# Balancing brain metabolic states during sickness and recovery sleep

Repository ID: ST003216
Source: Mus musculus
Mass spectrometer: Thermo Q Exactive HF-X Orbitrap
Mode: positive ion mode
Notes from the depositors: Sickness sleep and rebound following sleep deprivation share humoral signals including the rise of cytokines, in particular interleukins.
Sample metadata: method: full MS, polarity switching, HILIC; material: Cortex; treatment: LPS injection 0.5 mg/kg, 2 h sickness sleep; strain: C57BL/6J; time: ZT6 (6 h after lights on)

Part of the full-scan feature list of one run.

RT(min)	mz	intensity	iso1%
7.71	123.0440	4.3e6	-
7.71	125.0507	3.2e6	-
7.71	102.0913	2.1e6	-
7.71	119.0491	2.0e6	-
7.71	98.9841	1.9e6	-
7.71	269.0393	1.5e6	-
7.71	103.0389	1.2e6	-
7.71	438.1583	9.6e5	-
7.71	275.1346	8.7e5	-
7.71	428.1311	8.6e5	-
7.71	430.1375	7.6e5	-
7.71	173.0208	6.9e5	-
7.71	97.0558	6.6e5	-
7.71	192.0865	6.1e5	-
7.71	393.1682	5.1e5	-
7.71	161.0960	3.5e5	-
7.71	350.1205	3.5e5	-
7.71	137.0598	3.2e5	-
7.71	222.1124	2.8e5	-
7.71	107.0491	2.8e5	-
7.73	127.0759	2.1e6	-
7.73	147.0439	1.7e6	-
7.73	98.0777	1.5e6	-
7.73	212.0888	1.5e6	-
7.73	212.1186	1.1e6	-
7.73	144.0962	8.5e5	-
7.73	118.0650	6.4e5	-
7.73	115.0866	6.0e5	-
7.73	276.1955	5.7e5	-
7.73	219.1338	4.9e5	-
7.73	375.1884	4.9e5	-
7.73	395.1753	4.6e5	-
7.73	196.0802	4.6e5	-
7.73	373.1819	4.5e5	-
7.73	120.0718	4.1e5	-
7.73	162.7142	3.5e5	-
7.73	161.5138	3.5e5	-
7.75	130.0675	5.3e6	-
7.75	144.0655	5.2e6	6
7.75	191.1049	4.4e6	-
7.75	91.0542	2.0e6	10
7.75	121.0558	1.6e6	-
7.75	93.0609	9.8e5	-
7.75	173.0808	9.8e5	-
7.75	403.1957	6.3e5	-
7.75	383.2091	4.4e5	-
7.75	172.0967	3.6e5	-
7.75	184.1079	3.4e5	-
7.75	480.1268	3.3e5	-
7.75	109.0648	3.1e5	-
7.75	183.0782	3.1e5	-
7.75	160.1492	3.1e5	-
7.77	156.0742	2.3e6	-
7.77	202.1800	1.3e6	12
7.77	149.0508	1.3e6	-
7.77	212.1201	1.2e6	-
7.77	101.0692	9.7e5	-
7.77	95.0491	7.2e5	-
7.77	140.0107	5.1e5	-
7.77	124.0474	4.3e5	-
7.77	121.0647	4.2e5	-
7.77	194.1125	4.2e5	-
7.77	225.1312	3.9e5	-
7.77	369.2127	2.9e5	-
7.79	147.1208	5.9e6	4
7.79	212.0707	1.2e6	-
7.79	213.0948	1.0e6	-
7.79	212.1045	5.7e5	-
7.79	279.1183	5.2e5	-
7.81	276.1438	3.8e6	14
7.81	212.0892	1.4e6	-
7.82	191.1050	3.1e6	-
7.82	192.0502	3.1e6	-
7.82	166.0532	1.6e6	-
7.82	344.0906	5.5e5	-
7.82	87.0440	4.1e5	-
7.84	128.1069	5.6e6	-
7.84	172.0669	5.1e6	-
7.84	124.0869	4.9e6	-
7.84	224.1279	2.7e6	-
7.84	86.0600	1.7e6	-
7.84	172.1695	1.4e6	-
7.84	214.0989	1.2e6	-
7.84	250.0507	7.1e5	-
7.84	134.1175	6.9e5	-
7.84	144.1019	4.8e5	-
7.84	166.1074	2.8e5	-
7.86	194.1175	9.6e5	-
7.86	148.0967	7.4e5	-
7.86	262.1281	4.9e5	-
7.86	173.0920	4.8e5	-
7.88	234.0769	3.0e6	8
7.88	175.1076	2.1e6	-
7.92	176.9712	2.4e6	-
7.92	122.0842	3.9e5	-
7.92	313.9828	3.4e5	-
7.94	124.0869	4.4e6	-
7.94	217.1544	9.7e5	-
7.96	391.9600	3.4e5	-
7.98	192.0502	5.2e6	-
7.98	183.0863	4.5e6	-
7.98	205.0682	4.3e6	5
7.98	135.1015	2.8e6	-
7.98	129.0545	1.1e6	-
7.98	200.1128	1.1e6	-
7.98	246.1446	7.6e5	-
7.98	90.0913	7.2e5	-
7.98	165.0757	6.5e5	-
7.98	147.0652	6.3e5	-
7.98	111.0440	6.2e5	-
7.98	378.1502	5.1e5	-
7.98	69.0335	2.9e5	-
7.98	99.0440	2.9e5	-
8.01	282.1194	3.3e6	10
8.01	248.1126	1.0e6	12
8.01	150.0775	4.4e5	-
8.01	70.0651	3.6e5	-
8.01	277.0890	3.1e5	-
8.03	124.0869	4.8e6	-
8.03	122.0843	2.2e6	-
8.03	204.1231	1.2e6	-
8.03	98.0713	6.4e5	-
8.03	112.0869	6.1e5	-
8.03	156.9907	5.8e5	-
8.03	272.1337	4.2e5	-
8.03	358.1704	3.5e5	-
8.03	143.0815	2.9e5	-
8.03	83.0491	2.7e5	-
8.07	350.1011	8.4e5	-
8.07	332.0755	4.1e5	-
8.09	413.1761	2.6e6	15
8.09	130.1590	1.6e6	-
8.09	543.1823	8.1e5	20
8.09	197.0445	6.5e5	-
8.09	220.1905	5.6e5	-
8.09	180.0866	4.6e5	-
8.09	167.0339	3.0e5	-
8.09	77.5269	2.7e5	-
8.11	322.1064	2.9e6	10
8.11	348.0688	1.6e6	13
8.11	121.0284	1.2e6	-
8.11	641.2006	1.0e6	28
8.11	256.0813	9.1e5	-
8.11	212.1185	8.6e5	-
8.11	112.0756	5.2e5	-
8.11	214.0707	4.2e5	-
8.11	195.1227	3.7e5	-
8.11	151.0389	3.4e5	-
8.11	196.0605	3.2e5	-
8.11	179.0338	2.8e5	-
8.13	198.0973	3.9e5	-
8.13	395.1657	3.7e5	-
8.13	414.0864	3.4e5	-
8.13	250.0919	3.2e5	-
8.13	232.0814	3.2e5	-
8.15	314.0842	1.1e6	13
8.15	261.1191	5.7e5	-
8.15	132.0655	4.9e5	-
8.16	423.1823	8.0e5	16
8.16	212.1113	3.4e5	-
8.16	176.1281	3.3e5	-
8.16	209.0767	2.9e5	-
8.18	144.9821	1.7e6	-
8.18	104.0623	2.9e5	-
8.20	176.0917	1.3e6	-
8.20	139.1117	3.7e5	-
8.20	146.0447	3.3e5	-
8.22	148.0604	5.0e5	-
8.22	203.0549	4.5e5	-
8.22	254.9483	3.0e5	-
8.24	210.0609	5.6e6	5
8.24	385.1284	4.3e6	14
8.24	115.0753	7.9e5	-
8.24	233.0266	3.2e5	-
8.24	232.0428	3.2e5	-
8.24	90.0550	3.0e5	-
8.24	352.1167	3.0e5	-
8.26	176.9712	3.2e6	-
8.26	308.0907	2.6e6	-
8.26	174.0397	1.9e6	-
8.26	86.0600	1.6e6	-
8.26	193.9978	1.0e6	-
8.26	364.1168	9.8e5	-
8.26	187.0600	8.2e5	-
8.26	146.9803	7.5e5	-
8.26	104.0790	3.2e5	-
8.26	380.9719	3.1e5	-
8.26	384.1494	2.9e5	-
8.26	156.0291	2.9e5	-
8.26	212.0836	2.8e5	-
8.28	263.0735	2.6e6	9
8.28	212.0902	1.3e6	-
8.28	169.0495	5.6e5	-
8.28	263.0022	4.6e5	-
8.28	240.1076	3.6e5	-
8.28	376.0166	3.4e5	-
8.30	134.0811	1.8e6	-
8.30	198.9531	6.0e5	-
8.30	255.0164	4.0e5	-
8.31	128.1069	4.1e6	-
8.31	290.1343	1.6e6	14
8.31	212.1197	1.2e6	-
8.31	298.0393	8.3e5	-
8.31	223.0810	6.4e5	-
8.31	233.1495	4.1e5	-
8.33	194.0659	3.5e6	5
8.33	212.0892	1.3e6	-
8.33	199.0212	1.0e6	-
8.33	361.0567	9.4e5	18
8.33	360.1494	9.2e5	-
8.33	97.0284	7.4e5	-
8.33	383.0387	4.9e5	-
8.33	276.9984	4.4e5	-
8.33	302.9946	3.3e5	-
8.33	360.0604	2.8e5	-
8.33	374.0744	2.8e5	-
8.33	622.7873	2.8e5	-
8.35	265.0850	2.8e6	11
8.35	296.0972	1.8e6	-
8.35	141.0182	1.3e6	-
8.35	212.0691	1.1e6	-
8.35	480.1150	8.9e5	20
8.35	129.0181	7.0e5	-
8.35	304.0831	6.1e5	-
8.35	574.0939	3.7e5	-
8.35	85.0284	3.6e5	-
8.35	220.0814	3.2e5	-
8.35	309.0941	3.1e5	-
8.35	280.1024	2.9e5	-
8.37	124.0726	1.9e6	-
8.37	95.0127	1.8e6	-
8.37	301.1077	4.4e5	-
8.37	284.0795	3.5e5	-
8.37	301.9854	3.2e5	-
8.39	107.0654	4.2e6	-
8.39	78.0671	2.1e6	-
8.39	245.0800	1.9e6	-
8.39	148.0038	1.8e6	-
8.39	84.0444	7.3e5	-
8.39	203.1389	5.9e5	-
8.41	124.0869	5.7e6	-
8.41	202.1800	2.9e6	-
8.41	101.0709	2.7e6	-
8.41	146.1175	2.6e6	-
8.41	151.0975	1.7e6	-
8.41	83.0603	1.3e6	-
8.41	165.1135	1.0e6	-
8.41	192.1067	1.0e6	-
8.41	773.0761	9.3e5	-
8.41	168.0688	8.9e5	-
8.41	99.0552	8.4e5	-
8.41	95.0604	7.4e5	-
8.41	495.1087	7.0e5	-
8.41	523.0470	6.0e5	-
8.41	121.0625	5.9e5	-
8.41	161.0920	5.6e5	-
8.41	175.1077	5.4e5	-
8.41	166.0862	5.0e5	-
8.41	398.0326	4.6e5	-
8.41	111.0553	3.7e5	-
8.41	222.0975	3.0e5	-
8.43	120.0543	9.8e5	-
8.43	276.1914	7.1e5	-
8.43	620.1236	6.1e5	-
8.43	250.0903	5.5e5	-
8.43	810.1321	5.1e5	-
8.43	113.0233	3.4e5	-
8.44	191.1025	3.6e6	-
8.44	135.1014	3.0e6	-
8.44	199.1691	7.6e5	-
8.44	552.0826	4.5e5	-
8.44	351.1579	2.7e5	-
8.46	241.1293	4.0e6	14
8.46	205.1182	3.5e5	-
8.48	442.1273	1.4e6	-
8.48	86.0956	6.0e5	-
8.48	123.1167	4.7e5	-
8.48	125.0903	3.9e5	-
8.50	751.0940	2.6e6	-
8.50	876.1085	2.0e6	52
8.50	98.9839	1.7e6	-
8.50	688.5867	1.5e6	60
8.50	697.0998	1.2e6	-
8.50	111.0804	5.0e5	-
8.52	126.0302	2.2e6	-
8.52	813.6014	1.1e6	-
8.52	563.5725	4.5e5	-
8.54	769.1187	9.3e5	-
8.54	157.1223	6.4e5	-
8.56	108.0113	4.0e6	-
8.56	283.1095	3.6e6	-
8.56	393.0772	2.0e6	-
8.56	174.0872	1.6e6	-
8.56	252.0361	1.4e6	-
8.56	240.0994	1.1e6	-
8.56	169.0442	5.0e5	-
8.57	361.0869	4.8e6	-
8.57	98.9841	3.1e6	-
8.57	518.0921	1.7e6	-
8.57	86.0963	1.6e6	-
8.57	177.0545	1.1e6	-
8.57	634.5929	1.0e6	55
8.57	378.0464	1.0e6	-
8.57	126.4344	8.0e5	-
8.57	440.0604	7.7e5	-
8.57	71.0722	6.0e5	-
8.59	126.0259	3.5e6	-
8.59	127.0189	3.4e6	-
8.59	261.6045	3.2e6	-
8.59	256.9082	2.6e6	-
8.59	259.3198	2.5e6	-
8.59	233.1130	1.3e6	-
8.59	752.0925	1.1e6	61
8.59	814.1021	8.3e5	111
8.59	251.0041	6.3e5	-
8.61	515.2123	4.2e6	-
8.61	628.0755	2.0e6	-
8.61	469.1976	9.2e5	-
8.63	258.1224	6.2e6	-
8.63	336.0868	3.5e6	-
8.67	230.0955	5.6e6	-
8.69	215.0695	3.5e6	-
8.69	186.1058	9.9e5	-
8.70	343.1641	3.6e6	-
8.70	87.0787	1.8e6	-
8.72	72.0553	2.2e6	-
8.74	115.0695	1.3e6	-
8.76	72.0550	2.2e6	-
8.76	65.7858	1.5e6	-
8.76	65.7853	1.5e6	-
8.76	348.1221	1.1e6	-
8.76	304.2880	8.1e5	-
8.78	264.1431	4.2e6	-
8.78	87.0787	3.0e6	-
8.78	131.6350	2.5e6	-
8.78	132.5204	2.4e6	-
8.78	238.9438	1.1e6	-
8.80	132.5189	5.5e6	-
8.80	131.6365	5.4e6	-
8.80	87.0160	2.0e6	-
8.82	666.1312	3.4e6	-
8.82	87.0168	1.5e6	-
8.82	325.1536	9.5e5	-
8.83	695.1322	5.6e6	-
8.83	349.0667	2.9e6	-
8.83	115.0502	2.6e6	-
8.85	261.1442	2.7e6	-
8.85	370.0517	1.0e6	-
8.87	132.0495	3.4e6	-
8.87	255.1449	2.2e6	-
8.87	112.9997	1.6e6	-
8.89	110.0270	1.7e6	-
8.89	655.1532	1.3e6	-
8.91	309.0886	3.2e6	-
8.91	189.1233	2.9e6	-
8.91	170.0923	1.5e6	-
8.91	133.0829	1.5e6	-
8.91	290.0802	1.3e6	-
8.91	519.1785	7.5e5	-
8.93	77.0213	4.6e6	-
8.93	77.0220	3.4e6	-
8.93	120.0655	2.2e6	-
8.93	428.0362	2.1e6	-
8.93	142.0321	1.6e6	-
8.93	73.7891	1.4e6	-
8.93	245.0589	1.2e6	-
8.93	73.7897	7.4e5	-
8.93	129.0910	6.9e5	-
8.93	77.2723	4.6e5	-
8.95	233.0589	4.4e6	-
8.95	524.0572	2.5e6	-
8.95	162.0219	2.1e6	-
8.95	83.1390	6.4e5	-
8.97	542.0677	5.3e6	18
8.97	308.1360	2.4e6	-
8.97	291.0642	2.1e6	-
8.97	308.0490	1.9e6	-
8.97	358.1637	1.4e6	-
8.97	163.1327	7.1e5	-
8.97	212.1199	4.9e5	-
8.98	615.1741	5.3e6	28
8.98	100.0215	1.4e6	-
8.98	127.1117	5.8e5	-
9.00	147.5963	2.3e6	-
9.00	454.1597	1.3e6	-
9.00	129.6196	1.1e6	-
9.00	130.4822	1.1e6	-
9.02	147.0860	3.9e6	-
9.02	112.0392	1.6e6	-
9.04	85.0414	9.9e5	-
9.04	346.0463	6.8e5	-
9.06	131.0469	3.6e6	-
9.06	330.0726	3.4e6	-
9.06	85.0283	2.8e6	-
9.06	149.0828	2.5e6	-
9.06	169.0582	1.8e6	-
9.08	172.0603	1.3e6	-
9.08	463.1459	4.5e5	-
9.10	133.0607	5.5e6	-
9.10	104.0788	3.2e6	-
